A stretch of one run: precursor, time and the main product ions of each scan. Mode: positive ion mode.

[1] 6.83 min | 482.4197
No.          M/Z          intensity
--------------------------------------
1            133.085      25
2            177.110      19
3            183.209      6
4            221.135      7
5            239.151      5
6            271.264      7
7            283.176      76
8            284.174      10
9            285.178      4
10           315.288      9
11           465.379      100
12           466.385      21
13           467.384      7
14           468.391      5

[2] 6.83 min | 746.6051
No.          M/Z          intensity
--------------------------------------
1            243.149      30
2            283.174      29
3            327.207      31
4            337.113      30
5            405.225      33
6            421.016      30
7            446.201      31
8            455.246      42
9            460.705      30
10           548.337      42
11           691.444      33
12           691.496      29
13           729.538      100
14           730.535      37

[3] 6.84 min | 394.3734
No.          M/Z          intensity
--------------------------------------
1            107.070      5
2            127.145      5
3            133.085      18
4            134.090      5
5            141.111      5
6            151.096      5
7            177.112      14
8            183.211      5
9            195.123      100
10           271.262      7
11           315.284      3
12           353.174      4
13           377.327      73
14           378.329      16

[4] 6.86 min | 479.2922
No.          M/Z          intensity
--------------------------------------
1            107.090      5
2            133.085      15
3            177.111      9
4            221.138      7
5            239.148      5
6            283.175      92
7            284.176      11
8            380.198      5
9            399.307      73
10           400.311      19
11           401.316      5
12           425.339      5
13           465.380      100
14           466.381      7

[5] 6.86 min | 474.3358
No.          M/Z          intensity
--------------------------------------
1            100.074      8
2            147.118      10
3            168.112      11
4            195.122      13
5            265.176      8
6            312.263      8
7            362.226      10
8            369.165      8
9            373.219      17
10           377.326      100
11           378.330      31
12           385.168      13
13           458.229      10
14           471.308      9

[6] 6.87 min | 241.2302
No.          M/Z          intensity
--------------------------------------
1            97.102       16
2            109.101      15
3            115.075      14
4            121.100      20
5            123.117      28
6            125.096      34
7            135.117      50
8            139.112      27
9            149.133      41
10           153.126      21
11           167.143      21
12           205.195      100
13           206.198      24
14           223.204      45

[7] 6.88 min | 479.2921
No.          M/Z          intensity
--------------------------------------
1            133.087      25
2            177.111      10
3            195.122      5
4            221.138      7
5            239.155      5
6            271.261      5
7            283.175      68
8            284.173      4
9            315.294      5
10           399.307      22
11           400.313      7
12           401.322      4
13           465.378      100
14           466.381      8

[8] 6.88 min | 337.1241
No.          M/Z          intensity
--------------------------------------
1            115.952      81
2            151.006      81
3            199.027      52
4            200.030      70
5            223.202      74
6            225.223      78
7            290.213      74
8            295.165      85
9            295.227      81
10           296.218      74
11           299.260      78
12           300.255      96
13           320.235      100
14           335.132      67

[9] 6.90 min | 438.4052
No.          M/Z          intensity
--------------------------------------
1            95.087       3
2            133.086      20
3            151.094      3
4            177.112      15
5            183.210      5
6            195.121      5
7            221.140      4
8            239.149      100
9            240.153      18
10           271.264      5
11           377.336      4
12           421.352      72
13           422.358      20
14           423.353      9

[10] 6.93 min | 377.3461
No.          M/Z          intensity
--------------------------------------
1            127.150      8
2            133.087      11
3            141.167      8
4            151.091      15
5            156.991      8
6            177.110      16
7            195.123      100
8            196.125      29
9            228.042      9
10           250.077      8
11           271.262      12
12           281.242      22
13           289.161      9
14           375.263      12

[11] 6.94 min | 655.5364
No.          M/Z          intensity
--------------------------------------
1            115.072      28
2            173.103      23
3            173.154      34
4            174.156      28
5            177.111      36
6            233.181      23
7            311.253      31
8            315.291      30
9            365.139      64
10           366.140      24
11           459.278      30
12           638.399      26
13           641.484      100
14           642.483      23

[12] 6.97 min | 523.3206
No.          M/Z          intensity
--------------------------------------
1            119.084      2
2            133.086      2
3            137.024      2
4            137.098      2
5            189.020      2
6            271.264      4
7            327.202      11
8            421.356      3
9            443.334      100
10           444.337      25
11           445.339      7
12           509.404      11
13           510.409      3
14           521.214      3

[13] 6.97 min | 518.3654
No.          M/Z          intensity
--------------------------------------
1            177.091      7
2            227.238      8
3            241.160      7
4            267.164      7
5            271.261      8
6            371.812      7
7            421.352      100
8            422.357      29
9            423.352      18
10           424.355      6
11           438.380      63
12           439.387      14
13           440.382      6
14           474.188      8

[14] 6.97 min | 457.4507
No.          M/Z          intensity
--------------------------------------
1            109.102      27
2            111.116      12
3            114.957      7
4            137.140      7
5            157.128      7
6            193.195      15
7            201.057      7
8            211.205      100
9            212.209      26
10           229.215      80
11           230.220      12
12           247.227      22
13           251.046      7
14           455.309      8

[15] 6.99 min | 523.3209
No.          M/Z          intensity
--------------------------------------
1            105.071      6
2            133.085      9
3            177.110      13
4            221.139      7
5            227.161      5
6            271.262      9
7            273.180      8
8            327.200      23
9            443.335      100
10           444.339      16
11           445.335      8
12           509.407      66
13           510.404      10
14           521.216      13

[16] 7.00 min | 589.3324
No.          M/Z          intensity
--------------------------------------
1            129.072      43
2            131.991      48
3            142.940      41
4            149.017      59
5            308.246      48
6            327.218      41
7            337.107      50
8            339.234      41
9            465.314      43
10           469.352      100
11           495.198      41
12           510.441      52
13           551.369      98
14           587.353      43

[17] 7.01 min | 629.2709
No.          M/Z          intensity
--------------------------------------
1            121.104      61
2            156.090      64
3            163.078      61
4            164.075      61
5            177.115      100
6            189.017      61
7            200.111      64
8            226.065      61
9            243.159      72
10           261.114      100
11           338.121      67
12           446.268      67
13           565.466      61
14           623.459      61

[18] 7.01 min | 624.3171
No.          M/Z          intensity
--------------------------------------
1            105.033      29
2            106.039      11
3            133.087      15
4            147.113      10
5            159.118      14
6            163.075      100
7            165.078      13
8            221.115      13
9            222.128      18
10           369.137      15
11           429.376      10
12           442.053      10
13           487.362      10
14           563.067      10

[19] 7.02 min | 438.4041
No.          M/Z          intensity
--------------------------------------
1            113.135      7
2            133.085      20
3            151.099      5
4            177.110      6
5            183.206      7
6            221.137      7
7            227.233      6
8            239.149      64
9            240.150      7
10           271.262      11
11           377.326      5
12           421.352      100
13           422.354      38
14           423.361      5

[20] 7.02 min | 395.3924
No.          M/Z          intensity
--------------------------------------
1            123.118      6
2            133.085      18
3            135.118      7
4            145.101      7
5            177.113      9
6            183.211      12
7            195.122      62
8            196.126      6
9            271.258      8
10           287.266      6
11           315.290      6
12           377.325      100
13           378.329      30
14           379.335      6

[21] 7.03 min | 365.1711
No.          M/Z          intensity
--------------------------------------
1            115.085      87
2            157.103      83
3            243.100      74
4            260.887      100
5            295.111      83
6            342.199      96
7            347.249      87
8            363.194      74

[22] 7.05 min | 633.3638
No.          M/Z          intensity
--------------------------------------
1            111.043      32
2            142.939      30
3            164.959      32
4            210.108      33
5            274.180      30
6            295.698      37
7            331.185      56
8            489.999      32
9            513.378      100
10           514.383      48
11           524.827      33
12           554.372      41
13           630.242      58
14           631.409      45

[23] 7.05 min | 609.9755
No.          M/Z          intensity
--------------------------------------
1            102.066      10
2            111.077      10
3            133.086      22
4            193.194      8
5            303.191      8
6            337.105      11
7            395.367      41
8            526.431      10
9            527.435      11
10           528.440      9
11           531.388      100
12           532.392      40
13           533.389      8
14           601.432      16

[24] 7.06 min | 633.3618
No.          M/Z          intensity
--------------------------------------
1            107.010      27
2            142.942      27
3            200.139      24
4            232.132      21
5            287.143      28
6            329.242      22
7            336.865      22
8            358.780      26
9            508.734      26
10           513.376      100
11           514.388      31
12           530.372      27
13           554.466      22
14           630.232      27

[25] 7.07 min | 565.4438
No.          M/Z          intensity
--------------------------------------
1            102.069      21
2            109.032      17
3            177.114      23
4            239.153      16
5            279.184      16
6            283.170      18
7            311.263      47
8            428.761      17
9            482.424      17
10           517.357      17
11           532.186      20
12           556.897      47
13           557.399      100
14           557.891      28

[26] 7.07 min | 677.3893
No.          M/Z          intensity
--------------------------------------
1            151.037      29
2            283.109      22
3            301.853      19
4            311.255      27
5            337.103      32
6            343.185      26
7            353.258      20
8            365.143      77
9            466.321      20
10           487.327      19
11           557.401      100
12           558.416      53
13           575.409      20
14           576.414      35

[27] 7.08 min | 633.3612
No.          M/Z          intensity
--------------------------------------
1            109.103      65
2            123.942      43
3            175.131      52
4            251.942      52
5            274.210      50
6            290.274      50
7            299.237      57
8            365.145      50
9            378.301      48
10           513.380      50
11           543.398      54
12           553.429      100
13           554.457      50
14           585.920      50

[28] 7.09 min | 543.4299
No.          M/Z          intensity
--------------------------------------
1            122.068      9
2            133.083      15
3            384.236      9
4            436.775      14
5            509.133      10
6            510.012      10
7            534.884      100
8            535.387      53
9            535.894      26
10           536.381      10
11           537.360      26
12           537.853      16
13           538.369      17
14           541.547      11

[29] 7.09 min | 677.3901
No.          M/Z          intensity
--------------------------------------
1            166.026      24
2            271.265      31
3            283.111      34
4            337.105      88
5            365.139      97
6            366.139      29
7            498.281      24
8            532.099      26
9            557.401      100
10           558.391      28
11           574.393      27
12           575.440      25
13           597.454      28
14           598.463      25

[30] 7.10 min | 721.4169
No.          M/Z          intensity
--------------------------------------
1            191.155      14
2            193.120      13
3            239.083      20
4            331.175      12
5            367.082      12
6            377.262      16
7            601.429      100
8            602.438      32
9            603.430      13
10           619.442      15
11           620.436      27
12           621.438      14
13           683.811      13
14           684.492      12

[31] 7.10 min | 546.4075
No.          M/Z          intensity
--------------------------------------
1            133.085      12
2            188.100      10
3            337.106      15
4            436.774      10
5            437.278      10
6            534.886      23
7            535.385      41
8            535.888      16
9            536.393      12
10           537.859      14
11           543.399      100
12           543.898      72
13           544.398      62
14           544.905      18

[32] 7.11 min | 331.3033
No.          M/Z          intensity
--------------------------------------
1            95.085       6
2            105.034      11
3            109.102      8
4            123.115      9
5            149.058      100
6            150.058      9
7            158.973      6
8            165.162      8
9            221.222      9
10           239.235      31
11           257.179      6
12           257.248      10
13           313.273      66
14           314.279      15

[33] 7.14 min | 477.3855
No.          M/Z          intensity
--------------------------------------
1            102.067      16
2            133.086      18
3            221.136      12
4            241.249      12
5            285.279      10
6            348.710      10
7            370.730      18
8            371.236      15
9            468.846      100
10           469.345      66
11           469.846      33
12           471.320      48
13           471.824      24
14           472.325      16

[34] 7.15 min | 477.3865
No.          M/Z          intensity
--------------------------------------
1            200.128      7
2            210.114      9
3            285.282      11
4            333.187      10
5            362.222      11
6            370.736      15
7            381.202      7
8            423.360      7
9            468.846      100
10           469.349      69
11           469.856      10
12           471.318      35
13           471.819      12
14           472.331      10

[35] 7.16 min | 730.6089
No.          M/Z          intensity
--------------------------------------
1            115.109      51
2            131.952      30
3            173.101      30
4            173.153      58
5            175.133      41
6            231.193      100
7            303.212      30
8            312.192      32
9            367.263      42
10           406.310      37
11           427.213      42
12           430.228      33
13           605.773      33
14           713.546      57

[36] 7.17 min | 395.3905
No.          M/Z          intensity
--------------------------------------
1            93.068       33
2            95.083       45
3            111.137      31
4            131.084      54
5            133.100      59
6            145.102      78
7            147.119      33
8            159.115      100
9            241.192      54
10           255.208      48
11           288.274      58
12           308.142      46
13           311.195      33
14           379.329      33

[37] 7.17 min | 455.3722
No.          M/Z          intensity
--------------------------------------
1            133.085      9
2            177.109      12
3            221.144      11
4            340.210      15
5            340.701      10
6            348.721      12
7            351.198      20
8            395.194      9
9            422.347      14
10           446.833      100
11           447.333      52
12           447.835      19
13           449.311      43
14           449.807      31

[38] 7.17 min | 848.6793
No.          M/Z          intensity
--------------------------------------
1            117.094      47
2            133.085      68
3            161.058      69
4            184.021      41
5            241.243      51
6            265.167      41
7            291.199      41
8            299.189      47
9            329.306      100
10           357.151      39
11           831.606      95
12           832.603      75
13           833.611      51
14           834.603      54

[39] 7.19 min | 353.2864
No.          M/Z          intensity
--------------------------------------
1            113.080      18
2            128.987      16
3            163.113      16
4            186.020      16
5            199.024      37
6            214.016      14
7            217.037      26
8            221.160      14
9            299.110      14
10           302.213      16
11           313.177      100
12           314.177      24
13           351.207      21
14           351.252      30

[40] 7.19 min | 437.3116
No.          M/Z          intensity
--------------------------------------
1            153.053      100
2            162.008      45
3            177.113      45
4            195.123      47
5            199.156      45
6            201.024      45
7            210.128      65
8            223.130      49
9            267.174      45
10           309.142      61
11           319.695      49
12           341.728      63
13           354.150      80
14           435.303      67

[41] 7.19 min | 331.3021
No.          M/Z          intensity
--------------------------------------
1            97.099       9
2            105.032      12
3            109.101      26
4            111.115      9
5            123.116      10
6            125.133      10
7            137.131      9
8            149.061      62
9            221.226      10
10           239.237      58
11           240.241      11
12           257.248      17
13           313.274      100
14           314.278      25

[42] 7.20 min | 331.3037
No.          M/Z          intensity
--------------------------------------
1            95.086       7
2            105.034      9
3            109.100      7
4            111.118      6
5            123.116      14
6            137.133      12
7            149.060      26
8            221.226      6
9            239.237      45
10           240.243      7
11           257.248      17
12           275.260      6
13           313.274      100
14           314.277      13

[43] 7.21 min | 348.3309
No.          M/Z          intensity
--------------------------------------
1            95.087       12
2            109.100      5
3            221.221      8
4            231.143      4
5            239.236      67
6            240.241      11
7            257.248      15
8            258.246      5
9            313.274      100
10           314.278      35
11           315.282      6
12           327.166      6
13           331.279      12
14           332.285      4

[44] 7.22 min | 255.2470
No.          M/Z          intensity
--------------------------------------
1            107.086      23
2            109.101      25
3            111.116      24
4            121.101      41
5            123.116      35
6            125.096      30
7            135.116      73
8            139.110      52
9            149.131      30
10           153.127      32
11           163.149      45
12           177.164      21
13           219.211      100
14           237.222      57

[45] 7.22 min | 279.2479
No.          M/Z          intensity
--------------------------------------
1            93.070       80
2            97.102       56
3            107.084      62
4            123.117      54
5            135.117      48
6            145.099      58
7            149.097      84
8            219.207      89
9            226.218      59
10           243.210      47
11           247.242      99
12           261.219      89
13           262.223      52
14           265.252      100

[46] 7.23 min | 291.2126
No.          M/Z          intensity
--------------------------------------
1            103.054      3
2            105.069      2
3            106.072      1
4            118.043      5
5            119.044      3
6            133.065      13
7            134.068      2
8            137.064      1
9            161.060      100
10           161.161      2
11           162.063      13
12           163.062      3
13           179.070      47
14           180.074      7

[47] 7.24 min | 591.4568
No.          M/Z          intensity
--------------------------------------
1            95.087       4
2            107.047      6
3            145.095      4
4            171.118      4
5            227.134      5
6            241.197      4
7            301.214      12
8            304.264      17
9            399.239      8
10           411.362      100
11           412.365      36
12           413.368      8
13           429.373      10
14           430.369      8

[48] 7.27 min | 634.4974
No.          M/Z          intensity
--------------------------------------
1            195.209      82
2            212.138      89
3            257.141      79
4            269.173      86
5            271.206      96
6            277.154      82
7            284.262      89
8            305.168      89
9            335.399      93
10           381.194      86
11           405.789      82
12           411.911      100
13           613.363      82
14           631.511      100

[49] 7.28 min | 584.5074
No.          M/Z          intensity
--------------------------------------
1            113.131      13
2            117.088      13
3            133.083      15
4            265.171      13
5            284.272      15
6            285.280      31
7            286.280      16
8            304.262      13
9            371.230      35
10           541.301      14
11           567.445      100
12           568.450      24
13           569.442      20
14           582.394      16

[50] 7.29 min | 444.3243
No.          M/Z          intensity
--------------------------------------
1            96.057       7
2            107.084      6
3            151.097      37
4            157.118      6
5            169.039      5
6            188.102      6
7            241.250      5
8            257.138      6
9            260.268      6
10           312.217      6
11           347.315      100
12           348.318      12
13           384.202      18
14           427.352      7

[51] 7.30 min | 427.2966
No.          M/Z          intensity
--------------------------------------
1            133.086      30
2            151.095      47
3            272.069      18
4            327.082      12
5            347.317      59
6            348.317      11
7            350.178      14
8            384.192      100
9            385.197      48
10           386.190      12
11           401.189      10
12           402.202      10
13           411.174      14
14           427.301      17

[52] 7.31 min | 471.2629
No.          M/Z          intensity
--------------------------------------
1            106.047      72
2            107.088      81
3            142.936      100
4            143.092      91
5            213.113      94
6            214.191      69
7            285.236      72
8            331.197      69
9            373.221      94
10           423.287      66
11           437.367      66
12           439.357      66
13           453.369      72
14           469.319      94

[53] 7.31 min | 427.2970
No.          M/Z          intensity
--------------------------------------
1            133.086      12
2            151.096      17
3            188.127      4
4            197.228      3
5            272.068      6
6            285.277      3
7            347.315      36
8            348.316      8
9            384.193      100
10           385.196      29
11           386.199      7
12           402.204      4
13           403.212      3
14           427.303      21

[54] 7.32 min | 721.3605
No.          M/Z          intensity
--------------------------------------
1            105.033      20
2            135.046      14
3            145.080      15
4            177.090      38
5            204.078      21
6            205.078      17
7            232.077      100
8            233.075      16
9            250.089      48
10           340.696      14
11           358.332      17
12           365.138      31
13           403.070      16
14           443.898      16

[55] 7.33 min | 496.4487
No.          M/Z          intensity
--------------------------------------
1            133.086      27
2            177.113      13
3            195.121      5
4            221.136      7
5            239.148      5
6            283.175      29
7            284.179      6
8            285.278      8
9            329.302      5
10           414.327      4
11           435.369      3
12           479.394      100
13           480.395      37
14           481.399      5

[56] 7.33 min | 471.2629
No.          M/Z          intensity
--------------------------------------
1            163.121      100
2            188.130      76
3            191.097      92
4            199.100      76
5            232.071      92
6            265.124      100
7            345.247      80
8            364.299      88
9            406.170      84
10           409.190      100
11           425.216      84
12           448.164      92
13           468.293      96
14           469.321      80

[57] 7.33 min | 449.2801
No.          M/Z          intensity
--------------------------------------
1            99.042       6
2            120.979      5
3            133.090      9
4            140.073      5
5            239.148      13
6            299.196      5
7            369.298      100
8            370.303      16
9            371.303      10
10           399.343      5
11           413.325      5
12           419.146      5
13           435.370      14
14           447.302      7

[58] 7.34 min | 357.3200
No.          M/Z          intensity
--------------------------------------
1            105.032      29
2            109.102      8
3            121.104      11
4            135.117      10
5            149.134      11
6            163.076      100
7            163.148      7
8            205.200      8
9            247.241      30
10           265.252      96
11           266.256      18
12           339.287      44
13           340.296      10
14           355.272      8

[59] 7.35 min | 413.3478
No.          M/Z          intensity
--------------------------------------
1            107.071      54
2            140.985      51
3            157.101      54
4            159.116      70
5            177.094      51
6            219.216      54
7            245.197      54
8            245.218      57
9            250.253      95
10           273.174      54
11           295.262      100
12           379.303      57
13           395.365      73
14           396.420      57

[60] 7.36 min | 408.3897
No.          M/Z          intensity
--------------------------------------
1            133.085      22
2            141.173      7
3            177.114      15
4            183.081      11
5            195.123      66
6            227.173      8
7            285.287      10
8            347.318      9
9            359.205      8
10           391.341      100
11           392.188      8
12           392.344      32
13           393.349      8
14           394.349      9

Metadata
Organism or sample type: Homo sapiens
Instrument: maXis
This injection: material: skin swab
Project: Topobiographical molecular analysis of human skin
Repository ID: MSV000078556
